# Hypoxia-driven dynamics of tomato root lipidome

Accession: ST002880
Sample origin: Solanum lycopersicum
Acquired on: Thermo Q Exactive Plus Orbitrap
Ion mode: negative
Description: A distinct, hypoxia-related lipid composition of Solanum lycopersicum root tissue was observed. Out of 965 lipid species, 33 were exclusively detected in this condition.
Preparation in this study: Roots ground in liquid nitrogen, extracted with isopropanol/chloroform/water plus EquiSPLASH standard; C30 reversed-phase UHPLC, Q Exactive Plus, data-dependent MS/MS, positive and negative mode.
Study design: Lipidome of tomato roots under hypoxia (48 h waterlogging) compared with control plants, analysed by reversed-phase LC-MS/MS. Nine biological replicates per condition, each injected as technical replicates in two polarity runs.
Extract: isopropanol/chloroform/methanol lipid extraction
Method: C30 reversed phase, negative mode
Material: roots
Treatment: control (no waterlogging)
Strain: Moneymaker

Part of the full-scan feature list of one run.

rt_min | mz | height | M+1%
38.39 | 316.9478 | 6.0e5 | -
38.47 | 117.9349 | 1.1e6 | -
38.50 | 222.8777 | 1.0e6 | -
38.50 | 142.9278 | 7.4e5 | -
38.50 | 220.8769 | 7.1e5 | -
38.50 | 219.8781 | 6.8e5 | -
38.50 | 216.8790 | 6.3e5 | -
38.50 | 114.9326 | 6.1e5 | -
38.53 | 116.9271 | 1.2e7 | -
38.53 | 158.9744 | 7.3e6 | 3
38.53 | 116.9197 | 1.6e6 | -
38.53 | 117.9272 | 1.3e6 | 7
38.53 | 160.9173 | 9.8e5 | 2
38.53 | 113.9248 | 7.8e5 | -
38.53 | 133.9223 | 6.2e5 | -
38.56 | 100.9321 | 3.3e6 | -
38.56 | 258.9006 | 2.6e6 | -
38.56 | 200.8581 | 1.2e6 | -
38.56 | 159.9745 | 8.3e5 | 10
38.65 | 142.9278 | 7.2e5 | -
38.67 | 116.9195 | 1.6e6 | 8
38.86 | 100.9321 | 2.1e6 | -
38.86 | 116.9195 | 1.3e6 | -
38.99 | 100.9321 | 2.1e6 | -
39.05 | 100.9321 | 2.1e6 | -
39.11 | 116.9195 | 1.4e6 | -
39.39 | 100.9321 | 2.1e6 | -
39.42 | 113.9249 | 5.7e5 | -
39.45 | 100.9321 | 1.9e6 | -
39.47 | 116.9195 | 1.4e6 | 7
39.56 | 116.9197 | 1.0e6 | 10
39.56 | 112.9842 | 6.1e6 | -
39.56 | 100.9321 | 2.3e6 | -
39.58 | 142.9280 | 6.1e5 | -
39.61 | 100.9321 | 2.1e6 | -
39.71 | 100.9321 | 2.0e6 | -
39.72 | 116.9197 | 1.2e6 | -
39.76 | 100.9321 | 2.2e6 | -
39.83 | 100.9321 | 1.8e6 | -
39.91 | 100.9321 | 2.1e6 | -
39.95 | 100.9321 | 2.3e6 | -
39.95 | 142.9278 | 6.8e5 | -
40.03 | 112.9842 | 6.1e6 | -
40.03 | 100.9321 | 2.2e6 | -
40.03 | 116.9195 | 1.3e6 | -
40.09 | 100.9321 | 2.1e6 | -
40.16 | 113.9248 | 5.7e5 | -
40.28 | 100.9321 | 2.0e6 | -
40.39 | 100.9321 | 2.2e6 | -
40.39 | 116.9195 | 1.3e6 | -
40.46 | 100.9321 | 2.3e6 | -
40.54 | 113.9248 | 5.8e5 | -
40.57 | 118.9228 | 6.8e5 | -
40.73 | 100.9321 | 2.2e6 | -
40.73 | 116.9195 | 1.3e6 | -
40.79 | 100.9321 | 2.3e6 | -
40.86 | 100.9321 | 2.1e6 | -
40.91 | 100.9321 | 2.3e6 | -
